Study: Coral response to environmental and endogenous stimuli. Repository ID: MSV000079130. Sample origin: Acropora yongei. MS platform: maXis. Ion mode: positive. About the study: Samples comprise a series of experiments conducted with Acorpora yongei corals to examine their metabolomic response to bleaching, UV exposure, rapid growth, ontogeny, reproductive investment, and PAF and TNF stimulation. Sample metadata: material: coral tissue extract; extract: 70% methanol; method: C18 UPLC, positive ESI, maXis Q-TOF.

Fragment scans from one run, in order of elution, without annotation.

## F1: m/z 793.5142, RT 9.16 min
No.,m/z,abundance
1,133.104,339
2,135.116,294
3,147.078,299
4,159.117,299
5,161.131,305
6,163.153,424
7,164.154,316
8,167.084,305
9,175.144,294
10,184.072,526
11,186.079,316
12,187.150,283
13,206.127,328
14,217.104,328
15,219.135,407
16,229.194,373
17,265.207,305
18,286.223,311
19,292.241,294
20,293.180,288
21,308.177,322
22,331.223,582
23,336.143,294
24,357.217,350
25,359.257,322
26,373.209,288
27,469.276,322
28,479.318,367
29,489.316,299
30,633.438,1000
31,634.465,288
32,655.806,305
33,730.475,435
34,731.507,316
35,790.561,345
36,791.592,299

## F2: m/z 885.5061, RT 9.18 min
No.,m/z,abundance
1,215.100,104
2,226.954,151
3,288.930,166
4,294.938,122
5,341.933,134
6,349.177,136
7,362.947,116
8,365.887,140
9,420.792,113
10,456.841,125
11,465.345,101
12,472.892,279
13,473.845,166
14,489.904,184
15,491.813,116
16,493.310,148
17,500.831,169
18,510.551,107
19,515.252,172
20,522.746,107
21,583.280,380
22,584.279,107
23,584.315,193
24,593.130,107
25,603.454,136
26,610.820,184
27,678.812,116
28,790.829,125
29,817.489,1000
30,818.493,582
31,819.496,285
32,819.586,160
33,822.606,116
34,839.473,136
35,840.489,125
36,883.596,122

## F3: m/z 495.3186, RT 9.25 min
No.,m/z,abundance
1,150.130,391
2,151.148,438
3,158.964,1000
4,161.061,242
5,184.075,438
6,223.101,359
7,226.955,406
8,280.125,258
9,321.239,383
10,335.261,375
11,337.199,406
12,363.216,344
13,404.304,211
14,409.221,289
15,430.332,367
16,433.252,188
17,439.229,453
18,448.209,414
19,475.302,508
20,490.313,203
21,492.440,156
22,493.473,375

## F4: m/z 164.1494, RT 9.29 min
No.,m/z,abundance
1,94.064,68
2,104.050,101
3,106.068,120
4,107.072,83
5,118.062,82
6,120.080,330
7,121.084,85
8,134.096,530
9,135.104,1000
10,136.111,264
11,146.083,111
12,148.112,254
13,148.145,43
14,149.117,295
15,150.119,105

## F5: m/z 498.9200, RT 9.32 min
No.,m/z,abundance
1,68.085,71
2,153.088,68
3,158.965,460
4,226.952,1000
5,233.238,56
6,252.883,202
7,292.916,145
8,293.103,104
9,294.943,255
10,297.731,62
11,320.863,122
12,366.867,116
13,371.387,71
14,388.834,113
15,389.831,166
16,422.435,59
17,435.339,86
18,458.686,59
19,459.227,98
20,462.346,95
21,480.847,56
22,496.238,113
23,496.348,160
24,496.561,104
25,497.200,116
26,497.384,184

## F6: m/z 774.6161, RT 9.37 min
No.,m/z,abundance
1,132.112,293
2,132.992,348
3,158.962,268
4,200.952,244
5,226.958,683
6,244.951,378
7,308.887,250
8,314.272,268
9,320.858,274
10,323.902,317
11,324.189,421
12,336.943,360
13,352.838,244
14,362.931,1000
15,363.937,238
16,364.917,250
17,370.263,274
18,393.288,281
19,400.221,268
20,413.196,293
21,416.370,293
22,416.805,372
23,421.919,317
24,430.890,274
25,442.305,238
26,454.874,274
27,464.362,287
28,487.207,311
29,489.882,323
30,490.177,244
31,530.841,287
32,638.710,354
33,730.513,250
34,771.495,323
35,771.534,336
36,772.513,268

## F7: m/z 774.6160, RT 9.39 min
No.,m/z,abundance
1,107.965,336
2,123.039,478
3,132.096,388
4,178.111,321
5,184.074,455
6,200.954,343
7,216.921,343
8,226.947,657
9,270.967,358
10,272.112,321
11,292.196,343
12,296.920,366
13,300.904,328
14,320.860,321
15,350.866,448
16,357.025,358
17,363.259,411
18,368.875,343
19,370.913,485
20,381.283,366
21,383.162,336
22,403.263,411
23,404.911,1000
24,408.339,336
25,413.259,746
26,414.183,328
27,414.255,328
28,420.884,351
29,430.907,761
30,435.931,351
31,466.813,358
32,524.867,440
33,530.311,418
34,625.996,351
35,706.813,321
36,772.576,395

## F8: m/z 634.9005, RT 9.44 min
No.,m/z,abundance
1,90.976,96
2,129.989,174
3,135.116,169
4,158.959,295
5,174.952,115
6,180.793,131
7,200.960,105
8,226.954,1000
9,228.980,123
10,232.897,139
11,251.160,110
12,263.137,107
13,265.051,96
14,272.898,94
15,273.147,121
16,277.142,139
17,285.954,142
18,289.106,102
19,294.938,131
20,338.860,86
21,352.240,129
22,362.916,134
23,367.369,96
24,387.253,150
25,394.315,123
26,437.217,166
27,490.825,137
28,495.429,121
29,567.122,102
30,581.818,129
31,606.406,115
32,627.084,145
33,632.363,123
34,632.498,96
35,633.174,156
36,633.397,145

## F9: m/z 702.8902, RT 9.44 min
No.,m/z,abundance
1,121.097,132
2,123.114,242
3,137.102,142
4,158.961,260
5,177.120,179
6,179.074,129
7,179.144,150
8,198.140,187
9,200.949,126
10,226.951,1000
11,233.225,137
12,239.180,166
13,268.177,163
14,269.146,140
15,294.863,118
16,294.937,182
17,295.933,124
18,298.920,132
19,333.205,124
20,334.289,147
21,335.214,118
22,362.863,118
23,362.926,284
24,363.918,134
25,393.295,129
26,419.274,118
27,430.916,132
28,463.321,142
29,464.903,140
30,494.407,140
31,498.824,203
32,505.795,118
33,523.374,147
34,533.383,126
35,583.524,124
36,683.726,129

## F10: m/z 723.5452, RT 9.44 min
No.,m/z,abundance
1,123.043,437
2,200.960,524
3,217.110,573
4,226.948,1000
5,228.950,408
6,257.189,524
7,263.227,369
8,268.934,408
9,270.978,291
10,281.896,427
11,295.941,543
12,314.015,320
13,326.893,388
14,331.304,369
15,353.275,447
16,360.346,437
17,383.319,340
18,391.888,437
19,393.294,941
20,394.947,291
21,395.173,369
22,414.281,602
23,437.005,379
24,445.113,408
25,472.914,476
26,514.881,456
27,565.786,320
28,594.352,281
29,609.984,388
30,634.832,398
31,655.308,311
32,677.739,408
33,685.444,311
34,720.510,388
35,721.290,388
36,721.392,369

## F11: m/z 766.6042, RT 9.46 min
No.,m/z,abundance
1,125.000,87
2,181.082,61
3,184.073,1000
4,185.072,133
5,186.076,64
6,198.139,56
7,226.945,252
8,266.965,49
9,325.795,55
10,393.294,346
11,394.313,55
12,395.308,78
13,404.903,62
14,409.264,49
15,412.899,78
16,422.891,83
17,422.920,55
18,425.137,65
19,426.192,59
20,426.726,56
21,427.882,87
22,429.143,77
23,430.909,67
24,458.964,67
25,483.356,51
26,514.902,65
27,564.389,56
28,566.220,52
29,583.513,62
30,606.786,51
31,615.919,58
32,620.496,61
33,623.379,51
34,625.849,71
35,696.832,62
36,698.214,65

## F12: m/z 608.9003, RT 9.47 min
No.,m/z,abundance
1,105.069,148
2,129.984,164
3,145.098,146
4,149.061,135
5,158.965,164
6,184.964,137
7,200.952,1000
8,201.962,170
9,216.922,127
10,220.935,164
11,226.949,205
12,250.882,140
13,265.953,148
14,268.959,189
15,270.974,270
16,271.013,162
17,283.244,124
18,294.866,97
19,310.932,143
20,334.313,132
21,336.836,105
22,336.921,178
23,339.045,127
24,362.331,129
25,362.805,94
26,365.197,164
27,384.137,92
28,393.298,137
29,401.861,143
30,413.255,105
31,425.379,119
32,447.891,86
33,449.219,119
34,474.988,94
35,503.174,159
36,525.296,124

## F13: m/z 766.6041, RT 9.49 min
No.,m/z,abundance
1,105.106,46
2,120.988,59
3,135.003,60
4,158.959,54
5,184.073,1000
6,185.076,212
7,216.928,59
8,226.953,148
9,294.838,45
10,294.951,72
11,301.215,55
12,304.182,48
13,361.272,46
14,362.926,80
15,364.931,51
16,393.293,148
17,394.304,57
18,399.233,49
19,404.915,49
20,426.850,55
21,429.312,54
22,430.942,77
23,440.138,61
24,446.284,61
25,446.839,47
26,483.391,46
27,527.785,78
28,549.413,67
29,561.005,71
30,597.260,51
31,651.140,47
32,684.437,49
33,692.861,55
34,715.809,65
35,760.702,57
36,764.099,47

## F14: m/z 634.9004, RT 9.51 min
No.,m/z,abundance
1,91.979,161
2,125.022,172
3,150.127,103
4,151.129,167
5,158.965,147
6,200.950,183
7,226.951,1000
8,232.902,94
9,248.135,128
10,249.145,197
11,277.207,158
12,285.032,128
13,294.859,133
14,294.938,428
15,307.115,131
16,347.845,100
17,362.873,97
18,362.949,117
19,383.844,147
20,387.298,136
21,398.895,103
22,431.264,106
23,435.299,136
24,456.333,131
25,460.364,169
26,487.271,122
27,487.403,119
28,495.264,117
29,497.356,142
30,506.774,97
31,514.916,122
32,537.471,153
33,544.223,150
34,574.270,169
35,576.366,119
36,633.336,175

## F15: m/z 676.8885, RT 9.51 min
No.,m/z,abundance
1,129.988,164
2,200.955,1000
3,226.951,192
4,232.914,171
5,243.939,209
6,251.065,178
7,263.281,178
8,265.958,233
9,268.933,192
10,280.891,185
11,281.167,140
12,298.901,178
13,313.013,154
14,320.835,202
15,336.926,514
16,336.967,185
17,337.112,192
18,337.936,164
19,338.295,144
20,339.251,164
21,344.871,209
22,393.294,154
23,396.295,164
24,404.907,144
25,439.286,144
26,478.869,154
27,514.893,147
28,532.495,212
29,543.476,161
30,576.423,144
31,617.490,178
32,642.414,192
33,643.433,199
34,657.487,140
35,673.508,151
36,674.570,140

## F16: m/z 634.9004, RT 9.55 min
No.,m/z,abundance
1,158.965,148
2,166.129,97
3,200.954,103
4,221.117,128
5,226.951,1000
6,227.969,85
7,228.959,126
8,231.090,83
9,261.251,119
10,264.138,137
11,280.895,97
12,294.942,99
13,295.092,88
14,333.268,90
15,342.901,92
16,347.906,85
17,359.870,99
18,362.923,115
19,385.313,110
20,387.182,124
21,391.210,94
22,396.883,85
23,423.228,81
24,434.205,83
25,446.811,88
26,454.245,85
27,475.214,126
28,523.602,72
29,565.445,83
30,573.476,81
31,574.787,90
32,612.887,133
33,632.427,119
34,632.542,90
35,632.592,76
36,633.333,119

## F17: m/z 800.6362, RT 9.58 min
No.,m/z,abundance
1,132.104,406
2,150.132,353
3,158.964,353
4,184.073,353
5,210.089,429
6,226.953,1000
7,270.860,398
8,270.974,414
9,327.915,376
10,362.923,331
11,385.235,338
12,388.844,376
13,390.880,887
14,392.964,496
15,394.880,398
16,395.885,376
17,396.919,406
18,400.316,316
19,407.222,489
20,420.900,496
21,430.906,594
22,441.295,308
23,459.776,406
24,524.841,316
25,531.886,406
26,537.911,338
27,540.860,369
28,544.871,308
29,545.205,353
30,577.946,459
31,702.789,369
32,709.521,316
33,738.484,353
34,796.559,369
35,797.465,353
36,797.646,338

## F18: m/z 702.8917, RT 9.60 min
No.,m/z,abundance
1,76.892,184
2,158.960,195
3,226.950,1000
4,291.911,116
5,293.886,99
6,294.939,391
7,332.921,130
8,333.168,125
9,362.848,119
10,362.928,365
11,364.939,170
12,371.139,133
13,379.172,108
14,381.874,150
15,397.125,173
16,408.757,113
17,408.914,159
18,410.856,102
19,423.342,108
20,430.926,110
21,431.910,142
22,453.757,116
23,456.912,119
24,470.968,167
25,474.828,110
26,479.880,110
27,556.855,176
28,561.095,145
29,566.884,102
30,571.081,164
31,586.825,190
32,591.433,113
33,643.500,105
34,686.548,122
35,699.510,110
36,700.542,150

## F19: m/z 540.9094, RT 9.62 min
No.,m/z,abundance
1,129.984,141
2,132.990,158
3,135.010,58
4,158.964,115
5,197.971,242
6,199.059,222
7,200.954,1000
8,201.956,58
9,226.870,109
10,226.948,104
11,252.869,133
12,255.948,89
13,256.136,107
14,280.887,81
15,301.232,118
16,307.150,173
17,321.121,121
18,336.931,107
19,339.170,127
20,355.136,179
21,378.885,147
22,393.223,98
23,394.871,153
24,406.936,158
25,415.853,86
26,451.187,141
27,465.184,135
28,475.170,121
29,479.261,121
30,479.335,109
31,481.232,156
32,497.352,52
33,538.293,127
34,538.588,112
35,539.401,109

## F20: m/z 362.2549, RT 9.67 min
No.,m/z,abundance
1,90.974,765
2,92.980,470
3,104.968,480
4,107.074,529
5,148.110,519
6,158.964,1000
7,176.974,608
8,179.141,500
9,226.953,363
10,273.141,294
11,289.268,431
12,303.149,323
13,305.204,431
14,347.160,422
15,358.422,333

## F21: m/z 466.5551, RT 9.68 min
No.,m/z,abundance
1,123.116,636
2,129.982,697
3,135.001,652
4,158.962,621
5,175.951,682
6,208.132,576
7,226.955,1000
8,235.131,788
9,242.286,985
10,270.320,682
11,282.104,530
12,284.304,758
13,284.824,970
14,293.130,636
15,298.906,470
16,303.205,849
17,334.118,727
18,351.173,576
19,367.396,409
20,377.261,833
21,398.169,424
22,400.253,773
23,401.193,879
24,407.247,788
25,452.241,743

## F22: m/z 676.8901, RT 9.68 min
No.,m/z,abundance
1,129.986,104
2,135.001,101
3,158.962,309
4,200.858,106
5,200.953,1000
6,226.952,202
7,227.969,106
8,268.943,106
9,270.863,122
10,270.984,90
11,280.883,149
12,319.266,90
13,320.883,117
14,336.927,274
15,340.253,152
16,346.274,109
17,360.902,130
18,363.770,88
19,393.279,114
20,393.315,168
21,396.321,98
22,403.280,96
23,404.916,348
24,407.150,122
25,456.824,133
26,466.522,88
27,473.277,85
28,500.924,117
29,519.389,109
30,558.797,85
31,599.374,101
32,630.757,93
33,669.856,133
34,672.424,149
35,673.570,138
36,674.484,101

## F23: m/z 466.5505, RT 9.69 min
No.,m/z,abundance
1,106.967,969
2,126.095,812
3,157.003,563
4,158.961,797
5,160.968,890
6,175.131,531
7,184.884,625
8,186.220,625
9,214.243,547
10,227.054,859
11,237.156,797
12,242.284,609
13,243.294,750
14,246.089,312
15,251.129,484
16,261.142,609
17,264.841,859
18,270.339,594
19,292.309,859
20,293.129,547
21,294.316,734
22,296.907,625
23,312.317,969
24,351.340,484
25,354.275,672
26,378.328,328
27,400.201,750
28,405.181,1000
29,427.241,516
30,429.296,609
31,459.767,281
32,463.937,297
33,464.846,422

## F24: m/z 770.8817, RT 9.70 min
No.,m/z,abundance
1,106.948,127
2,158.967,125
3,159.039,103
4,184.075,237
5,185.072,152
6,226.950,1000
7,227.954,96
8,234.122,98
9,243.941,154
10,275.907,89
11,290.223,112
12,294.940,98
13,305.246,112
14,339.050,87
15,362.936,263
16,369.057,134
17,399.214,103
18,401.280,130
19,406.195,114
20,413.257,132
21,416.666,94
22,425.138,96
23,430.918,303
24,431.935,87
25,432.953,98
26,453.177,98
27,464.795,105
28,465.920,125
29,489.414,123
30,496.333,123
31,499.148,103
32,520.800,98
33,547.778,105
34,570.948,89
35,589.814,105
36,768.699,109

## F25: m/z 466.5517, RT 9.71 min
No.,m/z,abundance
1,107.978,934
2,109.104,737
3,129.993,697
4,130.170,237
5,135.035,618
6,158.964,618
7,197.977,605
8,198.953,474
9,214.257,750
10,223.900,579
11,237.115,1000
12,241.131,750
13,242.279,461
14,265.209,632
15,267.203,211
16,270.875,263
17,293.166,684
18,294.305,382
19,295.154,618
20,300.856,618
21,339.155,671
22,340.072,224
23,352.153,618
24,390.847,579
25,397.231,737
26,429.955,237
27,450.426,289
28,463.846,355
29,464.108,421
30,464.297,592

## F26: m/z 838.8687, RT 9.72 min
No.,m/z,abundance
1,109.097,120
2,158.965,173
3,174.078,143
4,226.953,1000
5,227.963,125
6,293.224,98
7,293.251,110
8,294.935,338
9,320.860,123
10,347.923,125
11,348.246,135
12,352.915,148
13,362.923,353
14,393.294,173
15,395.915,160
16,404.911,108
17,410.844,120
18,420.888,130
19,430.910,246
20,431.914,150
21,432.937,105
22,438.227,115
23,445.397,108
24,457.260,100
25,498.898,218
26,498.934,130
27,504.403,108
28,557.855,130
29,617.481,128
30,627.630,100
31,643.499,103
32,656.427,120
33,743.498,110
34,774.552,140
35,809.012,130
36,820.588,105

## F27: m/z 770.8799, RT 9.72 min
No.,m/z,abundance
1,105.024,144
2,132.985,132
3,140.954,132
4,158.966,169
5,184.071,282
6,185.075,113
7,218.928,124
8,226.952,1000
9,245.119,110
10,285.943,121
11,294.869,169
12,294.936,163
13,310.886,169
14,311.919,141
15,349.298,118
16,354.881,144
17,362.920,186
18,377.356,149
19,390.171,130
20,405.853,127
21,410.848,163
22,412.867,158
23,428.142,110
24,430.845,118
25,430.912,124
26,431.918,115
27,434.772,113
28,435.324,118
29,453.171,175
30,482.923,127
31,499.440,113
32,600.908,124
33,687.810,115
34,704.550,186
35,729.483,118
36,767.577,121

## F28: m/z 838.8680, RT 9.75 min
No.,m/z,abundance
1,106.065,176
2,158.961,170
3,200.953,157
4,204.049,164
5,226.950,531
6,227.958,157
7,270.950,151
8,291.896,157
9,294.929,179
10,296.867,141
11,336.919,132
12,360.828,145
13,362.921,1000
14,363.927,145
15,368.853,208
16,374.913,132
17,396.045,214
18,412.911,141
19,420.884,135
20,421.880,123
21,429.979,132
22,430.912,710
23,434.892,173
24,449.315,164
25,500.917,160
26,522.835,154
27,556.201,167
28,566.883,138
29,633.160,173
30,643.180,148
31,722.511,132
32,760.656,132
33,767.781,157
34,771.490,126
35,774.559,321
36,781.506,141

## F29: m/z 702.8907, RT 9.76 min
No.,m/z,abundance
1,107.969,106
2,123.039,155
3,158.962,244
4,159.966,153
5,200.954,99
6,220.188,158
7,226.951,1000
8,227.789,96
9,228.961,128
10,230.932,126
11,242.995,106
12,252.875,106
13,277.177,128
14,280.894,138
15,294.940,352
16,310.276,99
17,313.115,103
18,331.188,130
19,338.262,190
20,362.923,305
21,364.897,140
22,384.882,121
23,407.274,101
24,433.823,135
25,433.968,138
26,435.299,111
27,437.865,99
28,466.525,207
29,472.307,99
30,482.884,103
31,513.319,103
32,527.830,96
33,529.418,163
34,567.443,123
35,592.871,99
36,657.483,153

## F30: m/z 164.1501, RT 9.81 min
No.,m/z,abundance
1,91.054,52
2,106.064,55
3,107.074,46
4,108.077,43
5,118.067,32
6,120.081,219
7,120.111,21
8,121.091,123
9,122.087,63
10,132.082,47
11,134.095,733
12,134.968,35
13,135.104,1000
14,136.108,238
15,146.092,107
16,147.099,41
17,148.115,158
18,149.118,272
19,150.113,40
20,150.130,62

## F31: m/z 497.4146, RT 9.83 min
No.,m/z,abundance
1,90.978,139
2,137.059,101
3,153.050,101
4,158.965,1000
5,162.943,144
6,206.195,88
7,226.951,665
8,227.068,86
9,227.173,108
10,228.961,96
11,230.926,96
12,246.907,108
13,261.009,159
14,267.802,86
15,272.167,126
16,298.915,139
17,325.199,156
18,326.158,131
19,336.179,98
20,343.253,116
21,355.804,106
22,359.367,88
23,371.258,176
24,401.243,111
25,403.391,108
26,419.244,111
27,426.796,101
28,430.323,144
29,431.273,101
30,437.361,156
31,449.683,121
32,456.312,101
33,459.258,116
34,463.302,101
35,480.699,93
36,495.567,113

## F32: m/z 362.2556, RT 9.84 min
No.,m/z,abundance
1,90.974,384
2,115.074,115
3,149.005,157
4,158.966,1000
5,226.948,138
6,230.057,183
7,275.094,154
8,279.092,173
9,312.235,93
10,321.174,147
11,346.214,179
12,358.180,77
13,360.247,122
14,360.326,141
15,360.372,115

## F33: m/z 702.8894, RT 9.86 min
No.,m/z,abundance
1,90.985,123
2,107.971,88
3,155.105,127
4,158.964,83
5,194.090,108
6,200.948,146
7,226.952,1000
8,227.953,110
9,242.939,96
10,274.998,85
11,294.938,112
12,299.876,79
13,336.186,100
14,336.925,87
15,339.104,73
16,355.875,94
17,363.928,204
18,378.927,121
19,401.945,142
20,416.299,83
21,430.910,79
22,432.878,123
23,436.213,73
24,454.189,73
25,458.819,81
26,462.886,87
27,467.320,92
28,518.852,115
29,523.054,98
30,532.880,79
31,559.817,90
32,577.446,106
33,589.884,92
34,591.398,81
35,641.471,81
36,644.544,104

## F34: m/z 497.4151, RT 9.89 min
No.,m/z,abundance
1,90.983,174
2,123.036,142
3,137.008,196
4,158.963,1000
5,194.093,104
6,216.928,149
7,221.113,152
8,224.878,117
9,226.952,968
10,228.949,133
11,239.173,212
12,244.844,183
13,251.137,386
14,253.074,206
15,259.055,171
16,259.093,136
17,268.118,123
18,275.123,127
19,298.919,190
20,324.130,136
21,341.251,95
22,359.118,101
23,369.201,180
24,385.175,127
25,399.217,114
26,427.314,114
27,427.363,117
28,453.277,111
29,455.309,114
30,457.358,127
31,459.126,123
32,465.699,111
33,495.259,152
34,495.374,123
35,495.570,139
36,495.826,231

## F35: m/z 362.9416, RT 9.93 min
No.,m/z,abundance
1,90.973,92
2,127.143,75
3,142.929,96
4,158.963,1000
5,160.939,59
6,163.108,105
7,174.123,88
8,182.886,73
9,192.074,98
10,226.953,153
11,230.063,201
12,235.130,61
13,240.054,42
14,241.054,46
15,249.079,113
16,279.126,100
17,294.947,84
18,295.118,48
19,305.175,107
20,314.977,56
21,334.837,50
22,342.097,42
23,346.207,92
24,358.312,46
25,361.160,75
26,361.250,77

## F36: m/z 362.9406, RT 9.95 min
No.,m/z,abundance
1,90.974,118
2,119.002,65
3,158.965,1000
4,159.089,40
5,159.964,99
6,161.016,107
7,165.084,86
8,179.146,95
9,181.157,82
10,193.085,76
11,204.058,65
12,226.954,231
13,227.954,111
14,228.956,94
15,230.058,78
16,244.852,135
17,249.187,61
18,276.079,48
19,277.175,94
20,294.948,73
21,295.944,61
22,303.153,109
23,320.259,78
24,344.222,53
25,359.278,57
26,360.161,88
27,361.151,65
28,361.247,221
29,361.270,176

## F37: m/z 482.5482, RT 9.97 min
No.,m/z,abundance
1,129.986,859
2,175.112,802
3,181.085,592
4,195.104,873
5,200.955,944
6,202.863,648
7,218.920,662
8,223.071,578
9,225.148,944
10,230.078,549
11,230.942,619
12,242.283,507
13,249.118,958
14,258.275,535
15,268.102,690
16,279.153,619
17,282.321,493
18,284.331,592
19,285.816,507
20,289.099,605
21,301.140,704
22,345.209,831
23,347.149,718
24,383.237,578
25,386.853,521
26,413.265,493
27,413.337,578
28,427.274,802
29,441.296,563
30,454.232,619
31,462.284,634
32,463.175,761
33,464.529,718
34,465.310,1000
35,466.528,549
36,478.391,690

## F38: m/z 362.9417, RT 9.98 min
No.,m/z,abundance
1,90.978,536
2,158.963,1000
3,160.965,210
4,184.886,205
5,197.074,250
6,219.185,147
7,221.075,197
8,226.956,255
9,230.058,232
10,240.052,197
11,241.058,210
12,242.044,246
13,317.264,210
14,344.236,201
15,346.222,161
16,350.163,183
17,360.361,89
18,361.167,219
19,361.248,228

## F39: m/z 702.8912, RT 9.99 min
No.,m/z,abundance
1,158.964,114
2,194.063,58
3,226.952,1000
4,227.993,62
5,228.956,96
6,235.134,97
7,243.934,84
8,244.979,64
9,280.878,61
10,281.850,80
11,284.999,58
12,294.880,104
13,294.938,137
14,320.865,54
15,335.111,72
16,352.898,68
17,359.867,73
18,362.925,259
19,363.937,85
20,364.933,93
21,370.891,69
22,416.853,68
23,427.781,72
24,430.832,58
25,431.923,62
26,462.909,54
27,478.348,54
28,501.258,61
29,522.851,54
30,541.457,62
31,562.836,56
32,574.053,57
33,613.848,57
34,633.429,57
35,638.875,65
36,644.425,74

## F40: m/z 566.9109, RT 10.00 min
No.,m/z,abundance
1,92.981,95
2,158.963,621
3,159.990,65
4,213.019,84
5,226.952,1000
6,227.033,77
7,227.952,112
8,228.962,82
9,229.749,78
10,230.927,88
11,252.873,101
12,293.249,62
13,294.877,99
14,294.939,82
15,298.917,135
16,309.129,110
17,310.933,123
18,316.920,95
19,321.136,103
20,333.202,92
21,339.146,82
22,345.161,95
23,362.845,58
24,368.878,67
25,372.814,78
26,394.295,78
27,465.289,73
28,483.385,116
29,507.404,86
30,510.295,82
31,529.448,80
32,563.394,95
33,564.382,71
34,564.845,108
35,565.352,107
36,565.385,82
